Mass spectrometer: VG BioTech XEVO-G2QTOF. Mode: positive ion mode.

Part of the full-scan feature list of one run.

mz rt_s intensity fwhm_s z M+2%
103.052 135 1.6e2 3 - -
104.059 136 2.5e1 3 - -
120.080 136 2.4e3 3 1 -
166.081 136 2.9e2 3 - -
166.088 137 5.3e2 3 - -
103.056 137 2.0e2 2 - -
121.088 137 1.5e2 3 - -
121.080 139 8.0e1 4 - -
221.115 144 2.4e1 3 - -
90.054 144 1.7e2 5 - -
184.097 144 1.4e2 1 - -
124.074 144 9.3e1 3 - -
202.105 144 1.2e2 3 - -
220.117 145 3.0e2 3 - -
116.034 145 3.1e1 3 - -
206.048 152 9.4e1 2 - -
188.035 152 3.4e1 2 - -
160.039 153 1.4e2 2 - -
160.044 153 9.0e1 1 - -
188.031 154 2.3e1 2 - -
163.039 159 9.9e2 2 - -
355.104 159 2.6e2 3 - -
499.131 160 1.1e2 2 - -
709.234 160 6.7e1 2 - -
145.030 162 1.1e2 3 - -
157.050 164 4.8e1 2 - -
163.039 165 1.8e2 2 - -
157.044 165 3.4e1 1 - -
175.060 165 8.2e1 2 - -
710.204 165 3.4e1 2 - -
325.070 165 1.0e2 2 - -
710.199 170 1.3e2 2 - -
691.181 171 1.3e2 2 - -
163.038 171 5.7e2 3 - -
355.102 171 1.3e2 2 - -
517.126 171 7.3e1 1 - -
691.216 172 5.1e1 3 - -
164.038 172 4.0e1 2 - -
709.203 172 2.6e2 5 - -
499.126 172 2.1e2 2 - -
139.036 172 7.6e1 5 - -
355.091 172 5.7e1 2 - -
710.185 172 1.1e2 1 - -
448.118 172 8.9e1 4 - -
447.119 173 3.8e2 3 - -
296.063 173 4.5e1 3 - -
279.060 174 5.0e1 3 - -
465.108 176 4.8e2 2 - -
627.147 178 1.4e2 2 - -
163.038 184 6.4e3 5 1 -
145.028 184 2.5e3 5 - -
135.043 184 2.0e3 5 - -
117.033 185 1.5e3 4 1 -
79.054 185 1.3e2 4 - -
89.039 186 9.0e2 5 1 -
146.033 186 1.5e2 5 - -
136.047 186 1.2e2 5 - -
118.033 186 1.0e2 4 - -
77.040 186 9.6e1 2 - -
107.049 187 2.0e2 5 - -
147.046 188 1.5e2 3 - -
145.027 203 7.4e2 4 - -
107.048 203 9.1e1 3 - -
163.038 203 2.2e3 4 1 -
117.033 203 6.8e2 3 1 -
135.044 203 5.8e2 3 - -
136.051 203 6.1e1 2 - -
89.038 204 3.8e2 3 - -
79.055 205 6.3e1 3 - -
235.180 211 1.4e3 3 1 -
86.096 212 9.6e2 3 1 -
237.187 212 2.8e1 2 - -
934.247 218 2.0e2 2 - -
179.048 218 6.2e1 2 - -
803.211 218 2.2e2 1 - -
932.247 219 1.3e3 3 1 -
933.243 219 6.6e2 3 - -
803.181 219 1.0e2 2 - -
804.197 219 6.6e1 2 - -
932.238 219 1.1e3 3 - -
935.225 219 9.0e1 2 - -
804.182 219 4.3e1 1 - -
936.246 219 3.4e1 1 - -
935.264 220 1.1e2 1 - -
804.216 220 8.1e1 1 - -
934.230 220 2.1e2 1 - -
852.272 220 6.4e1 2 1 -
934.264 221 2.1e2 2 - -
834.299 221 5.1e1 1 - -
834.278 222 1.0e2 2 - -
787.212 223 3.2e2 4 - -
179.053 223 1.2e2 2 - -
624.143 223 3.8e1 3 - -
920.282 223 5.4e1 1 - -
916.249 224 2.3e3 4 1 23
818.274 224 2.3e2 4 1 -
761.272 224 5.5e1 2 - -
684.161 224 3.4e1 4 - -
918.280 224 2.3e2 3 - -
743.274 224 3.7e1 4 - -
493.191 224 1.5e2 3 - -
689.223 224 1.4e2 3 - -
788.222 224 1.1e2 4 - -
788.198 224 9.3e1 2 - -
91.054 228 6.3e1 3 - -
148.052 229 2.0e1 2 - -
630.207 232 7.3e1 2 - -
303.050 235 2.2e3 4 - -
611.164 235 2.9e2 2 - -
466.114 236 4.0e1 1 - -
466.101 237 4.5e1 2 - -
465.107 237 8.3e1 2 - -
287.054 240 5.2e2 2 - -
581.143 240 1.2e2 2 - -
288.054 241 3.7e1 2 - -
288.058 241 5.9e1 2 - -
303.051 244 2.9e3 2 - -
229.048 244 1.1e2 3 - -
450.073 246 3.1e1 3 - -
287.055 246 1.9e4 4 1 3
153.018 246 2.4e2 3 - -
449.107 247 4.7e3 4 1 5
135.041 248 5.5e1 3 - -
153.016 248 2.2e2 2 - -
269.046 248 8.4e1 2 - -
451.109 249 1.5e2 3 - -
451.118 250 1.2e2 1 - -
153.011 250 4.5e1 2 - -
449.100 255 1.7e2 1 - -
609.159 257 3.7e2 1 - -
529.206 258 1.2e2 3 - -
627.195 259 3.6e1 3 - -
493.193 259 9.1e1 2 - -
133.099 262 7.6e1 3 - -
122.024 265 4.3e1 3 - -
648.223 266 3.4e2 2 1 -
650.208 266 5.5e1 2 - -
648.211 266 3.9e2 3 - -
433.114 270 3.1e2 2 - -
153.017 270 5.7e1 1 - -
301.072 274 8.4e2 3 - -
463.119 274 2.4e2 2 - -
286.041 275 1.6e2 1 - -
302.075 275 1.6e2 2 - -
302.066 275 1.1e2 1 - -
633.214 278 2.2e2 1 - -
632.215 279 6.2e2 2 - -
634.215 280 1.1e2 1 - -
122.027 280 4.0e1 2 - -
634.230 280 5.9e1 2 - -
821.260 285 5.3e1 1 - -
648.212 287 1.3e3 3 - -
650.217 287 1.7e2 2 - -
179.049 290 8.7e1 2 - -
527.184 292 3.9e1 1 - -
122.026 292 8.6e1 3 - -
648.219 293 3.9e2 2 1 -
347.120 297 7.9e1 2 - -
334.103 298 3.6e1 2 - -
607.151 303 3.2e2 2 - -
509.177 303 1.9e2 5 - -
527.187 304 9.8e1 3 - -
187.113 310 3.8e1 3 - -
509.181 314 9.4e2 5 - -
473.154 314 5.5e1 1 - -
491.176 315 9.4e1 6 - -
283.152 315 2.4e1 4 - -
592.172 318 1.5e2 3 - -
451.179 318 1.0e2 3 - -
511.189 318 9.9e1 6 - -
493.187 318 5.1e2 4 - -
494.185 318 2.5e2 6 - -
171.078 318 4.4e1 7 - -
591.151 319 7.6e2 6 1 -
475.167 319 2.0e2 4 - -
565.214 325 4.7e2 3 1 7
125.059 325 8.7e1 2 - -
387.231 325 2.2e1 2 - -
527.188 330 1.3e3 6 - -
509.177 330 4.6e2 6 - -
527.193 331 1.6e3 7 - -
491.164 331 7.1e1 4 - -
482.182 332 3.7e1 5 - -
528.189 332 3.3e2 4 - -
482.203 333 4.6e1 3 - -
528.197 334 3.3e2 2 - -
492.175 334 5.4e1 4 - -
509.188 341 2.2e2 2 1 44
511.209 341 4.6e1 2 - -
463.172 341 3.9e1 3 - -
492.174 342 8.1e1 2 - -
510.180 342 5.9e1 3 - -
143.088 349 2.9e1 4 - -
483.201 349 1.5e3 8 1 -
591.150 350 5.6e1 3 - -
512.197 351 8.1e1 7 - -
484.201 351 4.9e2 7 - -
609.163 352 6.8e2 5 1 13
493.200 352 7.2e1 6 - -
493.177 352 1.5e2 7 - -
